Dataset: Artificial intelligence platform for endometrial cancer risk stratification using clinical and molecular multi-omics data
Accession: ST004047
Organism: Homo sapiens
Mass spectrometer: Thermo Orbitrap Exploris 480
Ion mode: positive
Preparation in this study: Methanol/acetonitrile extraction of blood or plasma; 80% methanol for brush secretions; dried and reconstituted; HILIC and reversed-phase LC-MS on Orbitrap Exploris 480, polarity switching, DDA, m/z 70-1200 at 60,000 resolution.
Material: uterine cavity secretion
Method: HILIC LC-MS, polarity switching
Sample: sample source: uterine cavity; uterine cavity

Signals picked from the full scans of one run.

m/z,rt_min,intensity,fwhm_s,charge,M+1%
727.500,1.03,2.6e7,5,2,63
1128.783,1.03,1.4e7,7,1,52
261.131,1.04,8.2e6,9,-,-
573.408,1.05,2.6e8,8,2,63
564.895,1.05,2.6e7,8,2,41
595.421,1.06,1.7e8,11,2,67
609.437,1.06,5.5e7,8,2,66
586.908,1.06,1.6e7,11,-,-
583.873,1.06,1.0e7,9,-,-
575.886,1.06,8.5e6,7,2,57
631.450,1.07,3.4e7,11,2,79
246.243,1.07,2.3e7,9,1,16
283.175,1.11,4.1e7,18,1,17
300.202,1.11,1.0e7,17,1,13
304.300,1.12,6.7e7,6,1,22
749.512,1.12,1.0e7,8,2,93
108.056,1.13,1.0e7,30,-,-
617.434,1.16,1.1e8,13,2,77
608.921,1.16,9.5e6,12,-,-
344.228,1.17,2.4e7,22,1,16
653.463,1.17,2.2e7,12,2,67
327.201,1.20,2.9e7,22,-,-
218.212,1.20,1.5e7,12,1,13
153.066,1.22,1.3e7,16,1,9
639.447,1.26,7.0e7,14,2,66
388.254,1.31,3.5e7,24,1,17
371.228,1.31,1.8e7,26,1,20
675.476,1.31,1.3e7,16,2,87
792.590,1.31,1.1e7,22,1,54
790.575,1.35,8.9e6,9,1,57
298.097,1.36,5.1e7,13,1,12
661.461,1.36,5.1e7,13,2,73
250.094,1.36,1.7e7,19,1,12
697.489,1.36,1.0e7,12,2,76
136.062,1.37,1.1e7,24,-,-
818.606,1.38,8.0e6,11,1,50
432.280,1.39,3.3e7,15,1,19
415.254,1.39,1.0e7,15,1,24
111.055,1.40,3.1e7,18,-,-
683.474,1.41,2.5e7,20,2,68
326.378,1.41,1.5e7,4,1,28
282.279,1.41,1.3e7,14,1,22
766.574,1.42,3.7e7,10,1,48
74.097,1.42,2.2e7,43,-,-
453.210,1.45,8.9e6,8,1,24
834.600,1.47,3.2e7,13,1,49
111.055,1.47,3.1e7,10,-,-
794.605,1.47,3.1e7,13,1,54
832.584,1.47,2.4e7,13,1,53
830.569,1.47,1.1e7,16,1,52
810.599,1.54,8.5e7,17,1,47
476.306,1.56,2.7e7,34,1,24
808.583,1.57,1.0e8,15,1,47
74.097,1.58,2.1e7,6,-,-
806.569,1.60,1.8e8,12,1,53
111.055,1.62,3.1e7,13,1,6
768.590,1.63,1.9e7,13,1,49
705.487,1.63,1.9e7,16,2,74
86.953,1.64,1.1e7,6,-,-
304.300,1.65,6.4e7,4,1,22
782.569,1.68,3.5e8,14,1,49
812.611,1.68,1.5e7,24,1,37
86.953,1.68,1.3e7,9,-,-
804.552,1.69,1.3e7,16,1,62
520.333,1.71,2.6e7,16,1,26
780.553,1.74,2.7e7,15,1,49
727.500,1.76,1.4e7,19,-,-
74.097,1.81,2.1e7,2,-,-
728.002,1.82,1.0e7,20,2,49
74.097,1.85,1.9e7,3,-,-
784.584,1.88,1.6e8,16,1,47
786.599,1.88,6.7e7,15,1,45
74.097,1.88,2.1e7,10,-,-
564.359,1.90,2.0e7,21,1,31
230.248,1.95,1.1e7,17,1,17
84.286,2.00,9.4e6,5,-,-
749.513,2.00,9.0e6,17,-,-
226.180,2.01,1.7e7,8,1,13
84.286,2.04,1.3e7,3,-,-
759.572,2.05,1.6e8,15,1,56
756.553,2.05,2.9e7,17,-,-
184.073,2.05,1.3e7,44,-,-
758.569,2.08,3.5e8,15,-,-
304.300,2.08,4.4e7,12,1,25
171.149,2.08,3.8e7,10,1,10
608.385,2.08,1.7e7,19,1,28
757.557,2.08,1.4e7,17,-,-
84.286,2.08,1.3e7,3,-,-
74.097,2.11,1.9e7,7,-,-
796.524,2.11,8.3e6,17,-,-
732.553,2.20,3.5e7,14,1,45
730.538,2.23,1.2e7,12,1,46
426.358,2.30,1.2e7,33,1,29
652.412,2.35,1.1e7,17,1,35
235.129,2.40,1.3e7,12,1,10
84.081,2.47,1.0e7,60,1,7
696.438,2.50,7.6e6,15,1,37
230.248,2.51,8.9e6,4,1,14
790.576,2.54,8.8e6,9,1,48
818.606,2.55,8.1e6,11,1,51
766.574,2.59,4.1e7,11,1,54
834.600,2.59,4.0e7,11,1,51
832.585,2.59,2.6e7,10,1,50
830.569,2.59,1.3e7,10,1,56
150.113,2.61,3.7e7,14,1,7
794.606,2.63,3.8e7,10,1,47
792.590,2.63,1.6e7,13,-,-
86.953,2.63,1.5e7,5,-,-
806.569,2.66,2.8e8,9,1,52
808.584,2.66,1.8e8,10,1,48
810.600,2.66,1.6e8,10,1,48
768.590,2.66,3.6e7,9,1,41
400.342,2.66,1.9e7,16,-,-
804.552,2.66,1.9e7,8,1,45
836.614,2.66,1.6e7,11,1,41
89.619,2.66,1.1e7,9,-,-
782.569,2.67,6.4e8,8,1,48
86.953,2.67,2.4e7,4,-,-
87.064,2.67,1.2e7,5,-,-
780.553,2.68,4.3e7,10,1,50
102.128,2.68,1.3e7,102,1,8
113.035,2.69,4.1e7,3,-,-
184.073,2.69,3.6e7,12,1,7
84.286,2.69,9.9e6,4,-,-
770.603,2.69,8.0e6,9,1,43
784.583,2.70,2.7e8,9,1,45
230.248,2.70,2.3e7,6,1,17
786.599,2.71,1.2e8,8,1,43
87.177,2.71,8.8e6,7,-,-
754.538,2.72,7.9e6,9,1,55
758.569,2.76,5.8e8,7,1,48
113.035,2.76,5.9e7,5,1,5
756.554,2.76,4.9e7,8,1,48
84.286,2.76,2.1e7,5,-,-
84.398,2.76,1.1e7,7,-,-
136.062,2.77,1.2e7,13,-,-
130.159,2.78,1.6e7,5,1,8
731.541,2.78,8.0e6,8,-,-
732.553,2.79,4.9e7,8,1,41
730.538,2.81,1.7e7,8,-,-
265.204,2.86,3.8e7,5,2,34
529.400,2.88,9.1e7,6,1,38
331.205,2.88,9.3e6,7,1,19
137.046,2.89,5.9e8,7,1,6
114.066,2.89,2.1e8,2,-,-
138.043,2.89,9.9e6,7,-,-
312.273,2.90,1.0e7,29,1,16
159.028,2.94,1.3e7,7,-,-
86.071,2.96,1.1e7,5,-,-
227.125,2.98,1.9e7,8,1,12
268.104,2.99,2.7e9,11,1,12
114.066,2.99,1.3e9,9,1,5
136.062,2.99,5.0e8,11,1,6
115.063,2.99,1.6e7,10,1,5
614.447,3.00,1.1e7,7,1,36
137.059,3.00,1.0e7,10,-,-
266.089,3.02,1.3e7,8,-,-
487.389,3.03,1.2e7,6,1,36
114.062,3.05,8.0e6,4,-,-
658.474,3.07,8.2e6,6,1,44
428.374,3.13,1.2e7,3,1,32
426.358,3.14,2.6e7,3,1,25
331.205,3.18,3.8e7,6,1,17
424.342,3.19,1.5e7,3,1,27
400.342,3.21,3.4e7,4,1,26
339.047,3.23,1.5e7,5,1,17
215.049,3.23,1.0e7,4,1,8
84.081,3.24,1.0e7,12,-,-
746.526,3.24,8.3e6,6,1,37
126.022,3.25,2.0e7,3,-,-
154.017,3.25,1.0e7,2,-,-
317.189,3.26,2.4e7,4,1,17
600.468,3.26,1.5e7,3,1,38
644.495,3.26,1.5e7,3,1,38
688.521,3.26,1.4e7,3,1,39
556.442,3.26,1.3e7,3,1,32
732.547,3.26,1.2e7,3,1,41
197.981,3.26,1.1e7,3,-,-
268.095,3.26,9.5e6,10,-,-
512.416,3.26,9.0e6,5,1,34
776.573,3.26,8.9e6,3,1,48
758.569,3.26,8.4e6,9,1,45
114.066,3.28,1.3e8,5,-,-
136.062,3.28,1.1e8,9,-,-
428.374,3.28,6.1e7,5,1,27
448.342,3.28,1.6e7,4,1,32
426.358,3.29,1.2e8,5,1,28
166.072,3.29,2.5e7,7,1,7
372.311,3.30,1.3e7,4,1,20
370.295,3.30,1.0e7,4,-,-
790.552,3.31,1.1e7,5,1,43
424.342,3.32,7.6e7,5,1,27
703.574,3.33,1.1e7,4,1,39
701.559,3.34,1.8e7,4,1,43
400.342,3.35,1.9e8,5,1,25
511.328,3.35,7.7e6,9,2,42
398.327,3.36,3.1e7,5,1,25
834.578,3.36,8.9e6,5,1,48
394.295,3.37,1.3e7,5,1,27
372.311,3.42,3.0e7,6,1,23
370.295,3.42,2.2e7,6,1,27
562.327,3.42,1.7e7,10,-,-
560.312,3.43,8.0e6,8,1,32
480.345,3.44,2.8e7,3,1,26
533.341,3.44,9.7e6,11,2,58
210.080,3.44,9.0e6,7,1,10
701.559,3.46,3.8e7,5,1,49
368.279,3.46,2.1e7,5,1,25
703.574,3.47,2.2e7,5,1,43
466.329,3.47,2.1e7,3,1,25
464.313,3.48,1.3e7,5,1,25
555.354,3.48,1.0e7,13,2,70
675.543,3.48,8.0e6,5,1,38
136.062,3.49,3.4e7,4,-,-
344.280,3.51,2.1e7,5,1,20
569.343,3.51,8.2e6,4,-,-
508.376,3.52,1.1e7,6,1,33
776.573,3.52,8.4e6,3,1,41
438.298,3.53,3.6e7,4,1,25
342.264,3.53,1.2e7,6,1,26
506.361,3.53,1.0e7,6,1,28
525.374,3.54,1.5e8,4,-,-
627.534,3.54,1.6e7,7,1,51
1047.734,3.54,1.2e7,3,1,62
480.345,3.55,4.3e7,5,1,25
1045.718,3.55,8.3e6,4,1,58
522.355,3.56,2.3e8,5,1,33
466.330,3.57,2.9e7,6,1,25
510.355,3.57,1.5e7,5,1,30
520.340,3.58,2.0e8,4,1,29
184.073,3.58,5.2e7,12,1,6
577.367,3.58,1.2e7,12,2,59
208.133,3.58,1.1e7,7,1,13
464.314,3.59,2.2e7,6,1,31
1015.672,3.59,1.6e7,3,1,52
550.387,3.59,1.5e7,5,1,27
572.371,3.59,7.9e6,5,1,34
498.346,3.60,5.3e7,6,-,-
991.672,3.60,5.0e7,3,1,60
568.340,3.60,3.1e7,5,1,33
535.299,3.60,8.0e6,5,-,-
570.355,3.62,9.1e6,6,1,32
544.340,3.63,1.0e8,5,1,30
438.298,3.63,5.9e7,5,1,26
316.248,3.63,3.6e7,5,1,21
548.372,3.63,1.7e7,5,1,32
599.380,3.63,1.3e7,12,2,64
524.371,3.64,7.2e8,5,1,30
546.354,3.64,6.2e7,5,1,29
562.327,3.64,1.9e7,5,1,32
1047.734,3.64,1.7e7,5,1,60
522.356,3.65,3.0e8,5,1,29
188.071,3.65,4.7e7,7,1,11
247.145,3.65,3.7e7,8,1,15
1045.718,3.65,1.2e7,5,1,62
314.233,3.66,3.0e7,11,1,22
520.340,3.67,2.5e8,5,1,31
1019.703,3.67,3.7e7,7,1,51
510.356,3.67,2.1e7,5,1,30
542.322,3.67,1.3e7,5,1,34
1043.703,3.67,1.3e7,4,1,57
1041.686,3.67,7.8e6,4,1,55
1017.687,3.68,2.0e7,4,1,59
496.339,3.69,1.4e9,5,1,28
1015.672,3.69,2.2e7,4,1,51
478.329,3.69,1.7e7,5,1,30
621.393,3.69,1.7e7,11,2,62
742.477,3.69,8.5e6,5,1,53
991.672,3.70,7.3e7,5,1,54
518.322,3.70,6.3e7,7,1,28
508.376,3.70,1.5e7,6,-,-
526.293,3.70,1.2e7,6,1,32
494.324,3.71,3.2e7,5,1,28
502.293,3.71,2.7e7,6,-,-
459.248,3.73,9.4e6,7,-,-
534.296,3.74,3.7e7,7,1,26
482.325,3.75,8.2e7,5,1,27
480.309,3.75,4.9e7,5,1,26
482.360,3.75,3.0e7,5,1,27
643.406,3.75,2.1e7,9,2,71
341.305,3.75,1.5e7,5,1,22
504.307,3.75,1.1e7,5,1,28
503.296,3.75,9.1e6,5,-,-
339.290,3.75,7.8e6,5,1,28
468.309,3.76,2.0e7,5,1,26
478.293,3.77,1.7e7,5,1,25
454.293,3.78,6.1e7,5,1,24
665.420,3.78,2.3e7,8,2,58
313.274,3.78,1.2e7,5,1,22
288.217,3.81,9.6e7,5,1,16
311.269,3.81,1.8e7,3,1,20
310.202,3.81,1.6e7,7,1,21
136.062,3.81,1.2e7,10,-,-
476.275,3.81,8.1e6,5,-,-
687.432,3.82,2.2e7,9,2,65
709.446,3.88,2.4e7,9,2,67
559.151,3.89,1.3e7,8,1,22
137.046,3.90,1.3e8,8,1,6
291.070,3.91,3.5e7,10,-,-
731.459,3.92,2.5e7,7,2,72
307.044,3.93,4.4e7,11,-,-
753.472,3.93,2.6e7,7,2,72
286.202,3.95,5.9e7,8,1,16
136.062,3.96,1.4e7,3,-,-
775.485,3.98,2.0e7,8,2,79
512.335,3.99,2.9e7,8,1,27
797.498,4.02,2.1e7,7,2,77
192.160,4.02,1.4e7,7,1,10
819.511,4.03,1.6e7,7,2,78
136.062,4.04,1.9e7,23,-,-
134.027,4.07,9.7e6,7,1,4
88.022,4.07,8.0e6,9,1,3
841.524,4.08,1.2e7,8,2,83
332.243,4.11,9.5e6,5,1,19
863.537,4.11,9.3e6,7,2,90
260.186,4.12,1.8e8,5,1,15
219.171,4.13,1.9e7,9,1,10
112.051,4.31,1.2e7,9,1,5
428.195,4.37,8.3e6,6,1,20
472.221,4.40,8.4e6,5,1,23
304.212,4.41,1.3e7,6,1,16
246.170,4.42,2.0e8,9,1,13
127.098,4.52,1.4e7,20,-,-
127.098,4.56,1.3e7,8,-,-
244.080,4.59,1.2e7,7,1,10
121.084,4.59,9.0e6,7,-,-
244.155,4.59,7.9e6,6,1,14
120.081,4.60,9.5e7,7,1,0
166.086,4.60,7.7e7,7,1,10
103.054,4.62,9.7e6,7,-,-
188.071,4.64,4.6e7,6,1,12
205.097,4.64,9.2e6,6,1,12
86.096,4.67,8.5e6,3,-,-
322.055,4.69,2.8e7,7,1,12
306.081,4.69,1.8e7,7,1,11
152.057,4.69,1.7e7,7,1,6
232.154,4.70,1.9e8,7,1,13
86.096,4.72,6.9e7,5,-,-
132.102,4.72,6.1e7,7,1,7
633.256,4.73,1.4e7,6,1,39
120.081,4.76,1.1e7,5,-,-
104.107,4.81,8.7e6,2,-,-
118.086,4.82,1.3e7,5,-,-
118.086,4.88,2.0e8,7,1,0
140.068,4.88,1.3e7,8,1,7
119.090,4.88,1.2e7,8,1,2
257.148,4.88,1.2e7,7,1,11
235.166,4.88,1.0e7,4,1,11
156.042,4.88,8.5e6,9,1,6
221.186,4.92,1.5e7,9,1,12
104.107,5.00,3.9e8,18,1,6
218.139,5.10,5.4e7,7,1,11
118.086,5.13,2.2e7,3,-,-
105.111,5.17,9.7e6,3,-,-
162.076,5.18,1.8e7,9,1,7
821.887,5.18,1.5e7,5,1,24
282.120,5.20,1.1e7,9,1,12
128.018,5.23,1.1e7,8,1,3
224.113,5.25,2.3e7,8,1,9
206.102,5.25,8.7e6,8,1,9
108.012,5.26,9.5e6,8,1,3
126.022,5.27,2.0e8,8,1,2
72.081,5.29,3.1e7,2,-,-
118.086,5.31,4.2e7,6,-,-
136.076,5.35,1.2e7,7,1,10
72.081,5.36,4.9e7,7,1,5
182.081,5.36,2.6e7,7,1,9
165.055,5.36,1.6e7,7,1,10
362.086,5.38,2.6e7,5,1,19
229.155,5.42,5.2e7,6,1,12
136.062,5.42,1.3e7,17,-,-
197.053,5.44,2.7e7,3,1,6
241.155,5.45,3.6e7,7,1,13
644.494,5.48,8.2e6,3,-,-
70.065,5.48,7.7e6,2,-,-
116.071,5.49,5.9e7,2,-,-
85.028,5.50,4.1e7,3,1,6
70.065,5.51,2.3e7,4,-,-
407.239,5.52,1.9e7,5,1,23
204.123,5.53,1.1e9,9,1,11
104.107,5.53,4.8e7,7,-,-
85.029,5.53,4.8e7,4,-,-
145.050,5.53,2.0e7,9,-,-
262.165,5.53,8.5e6,12,-,-
116.071,5.57,1.0e8,5,1,0
70.065,5.57,2.9e7,5,1,8
104.107,5.67,4.4e7,4,-,-
104.107,5.70,4.4e7,7,-,-
137.071,5.71,1.7e7,21,1,8
206.023,5.72,9.4e6,5,1,5
162.112,5.73,5.3e7,8,1,8
266.056,5.73,2.0e7,6,1,6
106.086,5.73,1.5e7,16,-,-
248.149,5.74,9.3e7,7,1,12
230.096,5.78,2.1e7,7,1,10
186.106,5.78,1.1e7,7,1,9
104.107,5.81,3.4e7,7,-,-
214.130,5.84,1.0e7,7,1,8
136.062,5.86,1.3e7,19,1,7
245.107,5.90,3.4e7,5,1,12
